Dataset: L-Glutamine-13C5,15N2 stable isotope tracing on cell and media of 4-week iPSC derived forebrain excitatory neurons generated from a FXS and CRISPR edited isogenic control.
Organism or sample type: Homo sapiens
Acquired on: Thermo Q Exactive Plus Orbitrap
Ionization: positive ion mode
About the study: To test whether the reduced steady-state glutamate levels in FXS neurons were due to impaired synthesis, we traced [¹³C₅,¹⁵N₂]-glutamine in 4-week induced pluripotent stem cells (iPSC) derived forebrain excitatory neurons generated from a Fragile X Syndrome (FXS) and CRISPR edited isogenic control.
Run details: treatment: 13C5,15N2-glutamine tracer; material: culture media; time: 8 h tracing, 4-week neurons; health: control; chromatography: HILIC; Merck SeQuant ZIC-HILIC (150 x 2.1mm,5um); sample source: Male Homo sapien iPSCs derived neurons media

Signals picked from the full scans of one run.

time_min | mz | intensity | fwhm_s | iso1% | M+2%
5.45 | 204.123 | 4.4e7 | 25 | 10 | -
5.45 | 86.097 | 2.3e7 | 26 | 6 | -
5.45 | 152.082 | 1.1e6 | 31 | - | -
5.45 | 180.077 | 1.1e6 | 28 | - | -
5.48 | 239.106 | 1.1e9 | 30 | 9 | 5
5.48 | 284.164 | 1.3e7 | 38 | - | -
5.48 | 240.104 | 6.0e6 | 31 | - | -
5.48 | 113.108 | 2.2e6 | 8 | - | -
5.48 | 99.091 | 9.2e5 | 14 | - | -
5.50 | 477.205 | 1.7e8 | 28 | 19 | 9
5.50 | 450.194 | 1.5e6 | 43 | 23 | -
5.50 | 72.081 | 1.4e6 | 20 | - | -
5.52 | 715.303 | 8.2e6 | 27 | 31 | 21
5.52 | 239.122 | 2.9e6 | 28 | - | -
5.52 | 953.402 | 1.7e6 | 23 | 38 | 36
5.52 | 239.224 | 1.0e6 | 23 | - | -
5.52 | 239.140 | 9.7e5 | 14 | - | -
5.55 | 370.200 | 7.1e6 | 31 | 14 | 6
5.55 | 139.119 | 2.2e6 | 38 | - | -
5.55 | 87.094 | 1.4e6 | 30 | - | -
5.57 | 86.097 | 2.6e7 | 13 | - | -
5.57 | 239.093 | 8.2e6 | 30 | - | -
5.57 | 133.099 | 2.6e6 | 20 | - | -
5.57 | 131.118 | 1.9e6 | 34 | - | -
5.57 | 239.079 | 1.7e6 | 14 | - | -
5.59 | 116.071 | 2.9e6 | 27 | - | -
5.59 | 239.129 | 1.6e6 | 14 | - | -
5.59 | 92.111 | 1.3e6 | 27 | - | -
5.62 | 118.087 | 1.0e7 | 20 | 6 | -
5.62 | 975.384 | 1.4e6 | 40 | - | -
5.62 | 285.167 | 1.4e6 | 34 | - | -
5.62 | 460.215 | 1.4e6 | 40 | - | -
5.67 | 150.058 | 1.6e7 | 10 | 6 | 4
5.67 | 130.159 | 4.4e6 | 10 | - | -
5.67 | 388.157 | 2.1e6 | 13 | - | -
5.69 | 737.285 | 5.9e6 | 18 | 27 | 17
5.69 | 133.032 | 5.9e6 | 11 | 5 | 6
5.69 | 113.108 | 2.4e6 | 13 | - | -
5.69 | 138.049 | 1.2e6 | 16 | - | -
5.71 | 499.187 | 8.3e6 | 16 | 19 | 8
5.71 | 205.097 | 5.4e6 | 17 | 9 | -
5.71 | 156.072 | 2.9e6 | 16 | - | -
5.71 | 104.053 | 1.9e6 | 17 | - | -
5.71 | 515.161 | 1.2e6 | 20 | - | -
5.74 | 133.032 | 4.9e6 | 13 | 6 | 7
5.74 | 443.196 | 1.8e6 | 13 | 20 | -
5.74 | 139.050 | 1.8e6 | 9 | - | -
5.74 | 123.056 | 1.3e6 | 18 | - | -
5.74 | 327.206 | 9.2e5 | 19 | - | -
5.76 | 188.071 | 7.0e6 | 17 | 12 | -
5.76 | 302.114 | 1.1e6 | 13 | - | -
5.78 | 261.088 | 1.4e7 | 14 | 9 | 4
5.78 | 277.062 | 5.7e6 | 13 | 8 | 9
5.78 | 147.113 | 1.3e6 | 40 | - | -
5.81 | 74.097 | 6.2e6 | 7 | - | -
5.81 | 171.149 | 3.1e6 | 10 | - | -
5.81 | 115.123 | 1.3e6 | 60 | - | -
5.83 | 130.159 | 9.1e6 | 13 | 9 | -
5.83 | 139.050 | 2.1e6 | 10 | 6 | -
5.83 | 283.070 | 1.1e6 | 12 | - | -
5.88 | 74.097 | 6.3e6 | 16 | - | -
5.88 | 88.076 | 4.5e6 | 25 | - | -
5.88 | 100.113 | 1.0e6 | 30 | - | -
5.93 | 418.112 | 1.1e6 | 32 | - | -
5.93 | 79.022 | 9.9e5 | 35 | - | -
5.98 | 171.149 | 3.1e6 | 26 | - | -
6.03 | 128.954 | 1.0e6 | 25 | - | -
6.03 | 100.113 | 1.0e6 | 7 | - | -
6.07 | 72.081 | 3.8e6 | 23 | - | -
6.10 | 131.118 | 1.7e6 | 36 | - | -
6.10 | 104.107 | 1.5e6 | 7 | - | -
6.10 | 154.990 | 9.8e5 | 9 | - | -
6.10 | 144.982 | 9.3e5 | 30 | - | -
6.15 | 72.081 | 1.1e7 | 7 | - | -
6.17 | 111.092 | 1.3e6 | 46 | - | -
6.20 | 127.050 | 7.2e6 | 22 | 5 | 1
6.20 | 81.045 | 1.5e6 | 23 | - | -
6.22 | 116.071 | 4.7e6 | 9 | - | -
6.22 | 88.076 | 4.6e6 | 13 | - | -
6.22 | 282.120 | 9.5e5 | 14 | 16 | -
6.24 | 72.081 | 1.3e7 | 6 | - | -
6.24 | 130.086 | 3.1e6 | 10 | - | -
6.24 | 123.103 | 1.0e6 | 9 | - | -
6.32 | 116.071 | 2.1e7 | 6 | 11 | 3
6.32 | 189.123 | 6.8e6 | 20 | 8 | -
6.32 | 121.088 | 1.9e6 | 4 | - | -
6.34 | 118.087 | 4.2e7 | 16 | 6 | -
6.34 | 72.081 | 2.0e7 | 14 | 5 | -
6.34 | 123.103 | 1.6e6 | 10 | - | -
6.34 | 70.066 | 1.5e6 | 7 | - | -
6.41 | 79.022 | 9.4e5 | 20 | - | -
6.46 | 117.074 | 6.3e6 | 7 | - | -
6.46 | 117.068 | 4.3e6 | 9 | - | -
6.46 | 70.066 | 3.9e6 | 7 | - | -
6.48 | 119.081 | 3.0e6 | 4 | - | -
6.51 | 104.107 | 1.7e6 | 25 | - | -
6.53 | 122.085 | 4.9e6 | 10 | - | -
6.58 | 116.071 | 1.2e8 | 19 | 8 | 2
6.58 | 121.088 | 2.3e7 | 19 | - | -
6.58 | 117.068 | 6.7e6 | 9 | - | -
6.58 | 70.066 | 6.1e6 | 7 | - | -
6.58 | 119.081 | 4.9e6 | 19 | - | -
6.58 | 113.108 | 3.7e6 | 95 | - | -
6.58 | 120.078 | 2.6e6 | 19 | 14 | -
6.58 | 74.079 | 2.1e6 | 13 | - | -
6.58 | 157.097 | 1.0e6 | 19 | 13 | 17
6.58 | 90.092 | 1.0e6 | 48 | - | -
6.60 | 122.085 | 5.7e6 | 10 | - | -
6.60 | 119.075 | 1.4e6 | 10 | - | -
6.60 | 120.084 | 9.8e5 | 17 | - | -
6.63 | 158.093 | 2.3e6 | 17 | 7 | -
6.63 | 250.051 | 2.1e6 | 26 | - | -
6.63 | 226.045 | 1.7e6 | 20 | 12 | -
6.65 | 70.066 | 5.2e6 | 7 | - | -
6.65 | 119.049 | 1.4e6 | 17 | 9 | -
6.68 | 239.106 | 3.5e7 | 6 | 8 | -
6.68 | 182.081 | 2.5e7 | 17 | 10 | -
6.68 | 136.076 | 6.9e6 | 14 | 9 | -
6.68 | 165.055 | 6.3e6 | 17 | 10 | -
6.68 | 88.076 | 5.2e6 | 12 | - | -
6.68 | 261.088 | 3.0e6 | 6 | - | -
6.68 | 171.113 | 2.9e6 | 119 | - | -
6.68 | 123.044 | 2.7e6 | 17 | 8 | 5
6.68 | 131.118 | 2.3e6 | 23 | - | -
6.68 | 144.982 | 1.9e6 | 6 | - | -
6.68 | 111.092 | 1.9e6 | 27 | - | -
6.68 | 147.044 | 1.5e6 | 16 | 14 | -
6.68 | 277.062 | 1.4e6 | 6 | - | -
6.68 | 204.123 | 1.2e6 | 6 | - | -
6.68 | 220.118 | 1.0e6 | 13 | - | -
6.68 | 98.072 | 9.9e5 | 40 | - | -
6.68 | 83.061 | 9.3e5 | 27 | - | -
6.68 | 146.980 | 9.0e5 | 9 | - | -
6.70 | 188.101 | 1.7e6 | 17 | - | -
6.70 | 91.055 | 9.4e5 | 19 | 10 | -
6.72 | 74.097 | 7.0e6 | 19 | - | -
6.72 | 117.074 | 5.3e6 | 7 | - | -
6.72 | 234.077 | 4.4e6 | 37 | - | -
6.72 | 104.107 | 1.9e6 | 16 | - | -
6.75 | 90.092 | 2.2e6 | 19 | 5 | -
6.80 | 88.076 | 4.8e6 | 70 | - | -
6.89 | 104.107 | 1.5e6 | 4 | - | -
6.92 | 118.123 | 1.6e6 | 17 | 8 | -
6.94 | 122.081 | 1.4e7 | 14 | 4 | -
6.97 | 128.954 | 9.9e5 | 14 | - | -
6.99 | 162.113 | 1.3e8 | 17 | 8 | 1
6.99 | 104.071 | 1.8e6 | 26 | 6 | -
7.01 | 146.118 | 1.3e7 | 7 | - | -
7.01 | 87.045 | 1.1e6 | 7 | - | -
7.04 | 111.092 | 1.7e6 | 46 | - | -
7.04 | 100.113 | 1.2e6 | 23 | 9 | -
7.09 | 171.149 | 3.5e6 | 65 | - | -
7.09 | 198.089 | 2.7e6 | 13 | 7 | -
7.13 | 188.035 | 2.1e6 | 12 | 6 | 4
7.13 | 123.056 | 1.8e6 | 94 | - | -
7.13 | 276.196 | 9.9e5 | 101 | 18 | -
7.16 | 166.053 | 1.4e7 | 12 | 5 | 4
7.16 | 149.027 | 1.8e6 | 12 | 6 | 5
7.18 | 146.118 | 1.9e7 | 22 | 8 | -
7.18 | 239.106 | 1.2e6 | 24 | - | -
7.18 | 205.068 | 1.2e6 | 10 | 6 | -
7.20 | 255.101 | 2.7e6 | 12 | 7 | 5
7.20 | 259.092 | 2.0e6 | 12 | 12 | -
7.23 | 247.058 | 1.7e6 | 10 | 6 | -
7.25 | 148.124 | 9.8e5 | 37 | - | -
7.28 | 87.045 | 1.8e6 | 32 | 7 | -
7.28 | 118.087 | 1.2e6 | 20 | - | -
7.37 | 713.067 | 2.0e6 | 10 | 8 | 80
7.37 | 711.070 | 1.6e6 | 10 | 8 | -
7.37 | 338.050 | 1.4e6 | 10 | - | -
7.37 | 340.047 | 1.1e6 | 10 | - | -
7.37 | 717.061 | 9.7e5 | 10 | 8 | 42
7.40 | 446.054 | 1.0e6 | 10 | - | -
7.42 | 120.066 | 2.1e6 | 6 | - | -
7.44 | 282.118 | 2.5e6 | 10 | 14 | -
7.44 | 274.092 | 2.0e6 | 10 | 9 | -
7.47 | 212.095 | 2.7e7 | 27 | 7 | 5
7.47 | 104.107 | 1.8e6 | 7 | - | -
7.47 | 310.113 | 1.2e6 | 14 | 8 | -
7.52 | 72.081 | 2.8e6 | 23 | - | -
7.52 | 205.068 | 2.7e6 | 7 | - | -
7.54 | 74.097 | 6.5e6 | 16 | - | -
7.54 | 116.071 | 4.0e6 | 47 | - | -
7.54 | 132.102 | 1.4e6 | 107 | - | -
7.54 | 263.074 | 1.0e6 | 11 | 10 | -
7.54 | 250.051 | 9.9e5 | 11 | - | -
7.56 | 234.077 | 5.5e6 | 11 | 8 | 5
7.59 | 203.053 | 1.7e6 | 14 | - | -
7.59 | 244.098 | 1.7e6 | 11 | 9 | -
7.61 | 90.055 | 5.3e6 | 6 | - | -
7.61 | 72.081 | 2.8e6 | 16 | - | -
7.64 | 120.066 | 5.7e7 | 11 | 4 | -
7.64 | 74.061 | 1.2e7 | 10 | 4 | -
7.64 | 217.062 | 7.1e6 | 10 | 6 | 5
7.64 | 195.080 | 3.1e6 | 9 | 6 | 4
7.64 | 391.101 | 1.7e6 | 13 | 18 | -
7.64 | 233.036 | 1.4e6 | 10 | - | -
7.64 | 124.079 | 9.4e5 | 9 | - | -
7.66 | 102.055 | 1.3e7 | 10 | 4 | -
7.66 | 133.074 | 7.4e6 | 6 | - | -
7.71 | 280.092 | 2.8e7 | 26 | 9 | 2
7.73 | 154.059 | 1.3e6 | 17 | - | -
7.73 | 86.097 | 1.3e6 | 24 | - | -
7.75 | 90.055 | 2.0e7 | 9 | 5 | -
7.75 | 136.048 | 1.5e6 | 16 | - | -
7.75 | 132.092 | 1.4e6 | 4 | - | -
7.75 | 83.061 | 9.4e5 | 67 | - | -
7.78 | 132.081 | 6.2e6 | 18 | - | -
7.78 | 132.084 | 3.6e6 | 20 | - | -
7.78 | 316.140 | 1.5e6 | 16 | - | -
7.80 | 362.083 | 1.2e6 | 23 | - | -
7.82 | 132.077 | 1.4e9 | 17 | 0 | -
7.82 | 133.074 | 1.7e7 | 13 | 5 | -
7.82 | 104.107 | 1.4e7 | 6 | 6 | -
7.82 | 74.097 | 7.2e6 | 23 | - | -
7.82 | 284.106 | 1.5e6 | 17 | - | -
7.82 | 343.164 | 1.1e6 | 24 | - | -
7.85 | 133.080 | 6.1e7 | 14 | 1 | -
7.85 | 114.066 | 1.2e7 | 16 | 6 | -
7.85 | 263.146 | 4.7e6 | 13 | 10 | -
7.85 | 296.066 | 4.0e6 | 24 | - | -
7.85 | 259.108 | 1.1e6 | 21 | - | -
7.87 | 258.110 | 3.5e8 | 23 | 9 | 1
7.87 | 114.067 | 1.2e7 | 17 | 6 | -
7.87 | 515.213 | 5.9e6 | 13 | 22 | -
7.87 | 106.087 | 5.8e6 | 11 | - | -
7.87 | 389.179 | 5.4e6 | 13 | 13 | -
7.87 | 537.195 | 3.8e6 | 13 | 23 | -
7.90 | 147.077 | 4.8e6 | 6 | - | -
7.90 | 135.067 | 4.0e6 | 6 | - | -
7.90 | 446.159 | 1.5e6 | 17 | - | -
7.92 | 104.107 | 1.2e7 | 14 | - | -
7.92 | 132.029 | 1.0e6 | 16 | - | -
7.94 | 89.055 | 6.9e7 | 7 | - | -
7.94 | 130.050 | 1.4e7 | 7 | - | -
7.94 | 106.087 | 7.3e6 | 7 | 5 | -
7.94 | 132.057 | 1.5e6 | 18 | - | -
7.94 | 150.086 | 1.4e6 | 6 | - | -
7.94 | 136.058 | 1.4e6 | 6 | - | -
7.97 | 147.076 | 1.2e7 | 8 | - | -
7.97 | 176.069 | 7.9e6 | 20 | - | -
7.97 | 136.077 | 4.3e6 | 14 | - | -
7.97 | 72.081 | 2.6e6 | 17 | - | -
7.97 | 156.092 | 2.3e6 | 21 | - | -
7.97 | 149.077 | 2.1e6 | 21 | - | -
7.97 | 158.059 | 1.3e6 | 16 | - | -
7.97 | 152.081 | 1.2e6 | 20 | - | -
7.99 | 153.090 | 1.3e7 | 10 | 6 | 4
7.99 | 148.074 | 8.0e6 | 16 | - | -
7.99 | 348.070 | 2.6e6 | 28 | 12 | -
7.99 | 170.058 | 1.1e6 | 13 | - | -
8.01 | 177.090 | 2.5e7 | 10 | - | -
8.01 | 131.118 | 2.7e6 | 6 | - | -
8.01 | 89.057 | 1.0e6 | 8 | - | -
8.01 | 130.082 | 9.1e5 | 20 | - | -
8.01 | 146.165 | 9.1e5 | 67 | - | -
8.04 | 156.077 | 1.5e7 | 16 | - | -
8.04 | 74.097 | 7.2e6 | 4 | - | -
8.04 | 110.027 | 2.3e6 | 17 | - | -
8.04 | 136.058 | 2.0e6 | 10 | - | -
8.04 | 88.052 | 1.8e6 | 21 | - | -
8.06 | 88.076 | 4.8e6 | 11 | - | -
8.06 | 106.087 | 4.5e6 | 7 | - | -
8.06 | 136.068 | 1.8e6 | 23 | - | -
8.06 | 150.080 | 1.3e6 | 21 | - | -
8.08 | 153.084 | 9.0e6 | 14 | - | -
8.08 | 84.045 | 4.1e6 | 14 | - | -
8.08 | 162.097 | 2.2e6 | 34 | - | -
8.08 | 151.084 | 1.9e6 | 21 | - | -
8.08 | 107.066 | 1.6e6 | 20 | - | -
8.11 | 154.087 | 3.4e8 | 21 | - | -
8.11 | 136.064 | 2.9e8 | 16 | - | -
8.11 | 89.055 | 7.8e7 | 14 | - | -
8.11 | 130.050 | 1.7e7 | 14 | 17 | 7
8.11 | 153.090 | 1.4e7 | 6 | 17 | 5
8.11 | 147.076 | 1.3e7 | 6 | 16 | 19
8.11 | 135.060 | 8.8e6 | 21 | - | -
8.11 | 135.067 | 8.5e6 | 18 | 7 | 5
8.11 | 107.079 | 6.9e6 | 21 | - | -
8.11 | 131.047 | 5.5e6 | 16 | - | -
8.11 | 110.072 | 4.3e6 | 34 | - | -
8.11 | 365.105 | 2.4e6 | 14 | - | -
8.11 | 138.068 | 2.2e6 | 18 | - | -
8.11 | 157.080 | 1.1e6 | 35 | - | -
8.13 | 177.090 | 2.6e7 | 10 | 2 | -
8.13 | 146.092 | 1.2e7 | 9 | 6 | 3
8.13 | 664.116 | 8.9e6 | 20 | 26 | 6
8.13 | 104.071 | 4.4e6 | 7 | - | -
8.13 | 152.093 | 3.6e6 | 21 | - | -
8.13 | 332.562 | 1.8e6 | 21 | 29 | -
8.13 | 86.061 | 1.6e6 | 9 | - | -
8.13 | 171.076 | 1.4e6 | 44 | - | -
8.16 | 113.108 | 3.9e6 | 10 | - | -
8.16 | 84.045 | 3.9e6 | 11 | - | -
8.16 | 146.118 | 2.0e6 | 9 | 12 | -
8.16 | 134.057 | 1.6e6 | 26 | - | -
8.18 | 123.056 | 5.5e6 | 31 | - | -
8.18 | 131.047 | 4.3e6 | 9 | - | -
8.18 | 171.149 | 3.5e6 | 54 | - | -
8.18 | 130.159 | 2.9e6 | 10 | - | -
8.18 | 87.045 | 2.4e6 | 6 | - | -
8.18 | 136.059 | 2.0e6 | 16 | - | -
8.18 | 132.057 | 1.4e6 | 18 | - | -
8.20 | 132.121 | 3.2e6 | 6 | - | -
8.20 | 330.073 | 1.7e6 | 28 | 23 | -
8.20 | 90.092 | 9.7e5 | 92 | - | -
8.23 | 86.061 | 4.9e6 | 6 | - | -
8.23 | 106.078 | 2.2e6 | 7 | - | -
8.23 | 86.097 | 1.7e6 | 20 | - | -
8.27 | 74.097 | 7.7e6 | 30 | - | -
8.30 | 131.118 | 7.2e7 | 13 | 7 | -
8.30 | 113.108 | 3.7e6 | 9 | - | -
8.30 | 115.123 | 1.4e6 | 90 | - | -
8.30 | 178.123 | 1.3e6 | 11 | - | -
8.32 | 128.071 | 2.0e6 | 10 | - | -
8.32 | 151.064 | 1.2e6 | 7 | - | -
8.34 | 104.071 | 4.1e7 | 9 | - | -
8.37 | 72.081 | 2.3e6 | 10 | - | -
8.37 | 89.051 | 2.3e6 | 16 | - | -
8.39 | 105.074 | 7.9e6 | 9 | - | -
8.39 | 88.048 | 2.9e6 | 10 | - | -
8.39 | 91.058 | 2.9e6 | 11 | - | -
8.39 | 128.071 | 2.1e6 | 10 | - | -
8.39 | 132.057 | 1.3e6 | 11 | - | -
8.39 | 83.061 | 1.2e6 | 23 | - | -
8.39 | 102.128 | 9.3e5 | 14 | - | -
8.42 | 308.091 | 1.9e7 | 20 | 16 | 9
8.42 | 87.045 | 1.5e7 | 16 | - | -
8.42 | 86.061 | 1.4e7 | 13 | - | -
8.42 | 105.074 | 8.2e6 | 17 | - | -
8.42 | 108.084 | 7.5e6 | 16 | - | -
8.42 | 106.078 | 6.5e6 | 11 | 11 | 3
8.42 | 105.068 | 6.4e6 | 11 | - | -
8.42 | 313.108 | 4.5e6 | 18 | - | -
8.42 | 109.081 | 3.2e6 | 11 | - | -
8.42 | 309.088 | 2.6e6 | 23 | 16 | -
8.42 | 311.101 | 2.4e6 | 20 | 8 | -
8.42 | 90.074 | 2.4e6 | 14 | - | -
8.42 | 106.071 | 2.1e6 | 14 | - | -
8.42 | 314.104 | 2.0e6 | 20 | - | -
8.42 | 87.058 | 1.9e6 | 16 | - | -
8.42 | 107.075 | 1.7e6 | 13 | 10 | -
8.42 | 513.139 | 1.2e6 | 18 | 31 | -
8.42 | 91.071 | 1.0e6 | 24 | - | -
8.44 | 118.061 | 1.3e7 | 6 | - | -
8.44 | 87.064 | 2.5e6 | 16 | - | -
8.44 | 88.067 | 1.6e6 | 17 | - | -
8.46 | 171.149 | 3.3e6 | 11 | - | -
8.49 | 116.071 | 3.9e6 | 18 | - | -
8.49 | 106.050 | 3.3e6 | 17 | 5 | -
8.49 | 301.127 | 1.2e6 | 13 | - | -
8.51 | 125.000 | 3.2e6 | 11 | - | -
8.51 | 395.161 | 1.5e6 | 31 | 22 | -
8.51 | 184.047 | 1.1e6 | 26 | - | -
8.53 | 118.061 | 1.7e7 | 8 | 3 | -
8.53 | 149.058 | 1.1e7 | 20 | - | -
8.53 | 130.050 | 1.1e7 | 24 | - | -
8.53 | 262.051 | 1.0e7 | 36 | 5 | 4
8.53 | 84.045 | 6.7e6 | 16 | - | -
8.53 | 150.067 | 6.0e6 | 20 | - | -
8.53 | 131.053 | 3.2e6 | 18 | - | -
8.53 | 102.055 | 2.6e6 | 21 | - | -
8.53 | 76.040 | 2.4e6 | 16 | - | -
8.53 | 132.057 | 1.7e6 | 10 | - | -
8.53 | 184.092 | 1.7e6 | 21 | - | -
8.53 | 222.029 | 1.1e6 | 27 | - | -
8.53 | 86.045 | 9.1e5 | 20 | - | -
8.56 | 148.060 | 3.5e7 | 17 | - | -
8.56 | 153.077 | 1.7e7 | 20 | - | -
8.56 | 149.064 | 1.1e7 | 20 | - | -
8.56 | 151.071 | 9.5e6 | 20 | 10 | 4
8.56 | 154.074 | 6.8e6 | 20 | - | -
8.56 | 206.055 | 5.7e6 | 34 | - | -
8.56 | 135.067 | 4.8e6 | 18 | - | -
8.56 | 150.061 | 3.9e6 | 17 | - | -
8.56 | 152.068 | 3.7e6 | 20 | 11 | -
8.56 | 88.058 | 3.2e6 | 13 | - | -
8.56 | 133.060 | 2.9e6 | 44 | - | -
8.56 | 85.048 | 2.5e6 | 18 | - | -
8.56 | 86.052 | 2.4e6 | 20 | - | -
8.56 | 85.042 | 2.4e6 | 21 | - | -
8.56 | 151.064 | 2.2e6 | 16 | - | -
8.56 | 184.051 | 1.3e6 | 16 | - | -
8.56 | 183.992 | 1.2e6 | 11 | - | -
8.56 | 399.129 | 9.9e5 | 11 | - | -
8.56 | 106.069 | 9.6e5 | 18 | - | -
8.58 | 104.107 | 5.7e6 | 13 | - | -
8.58 | 184.080 | 4.9e6 | 23 | - | -
8.58 | 86.097 | 4.0e6 | 20 | 7 | -
8.58 | 125.000 | 3.8e6 | 13 | - | -
8.58 | 184.062 | 3.3e6 | 21 | - | -
8.58 | 184.087 | 2.1e6 | 13 | - | -
8.58 | 184.094 | 1.0e6 | 13 | - | -
8.58 | 87.049 | 9.3e5 | 10 | - | -
8.60 | 216.063 | 4.9e6 | 17 | 5 | -
8.60 | 185.071 | 3.7e6 | 21 | 7 | -
8.60 | 98.985 | 1.6e6 | 20 | - | -
8.60 | 140.011 | 9.8e5 | 20 | - | -
8.63 | 184.073 | 1.0e9 | 21 | 6 | 1
8.63 | 367.139 | 1.2e8 | 18 | 11 | 2
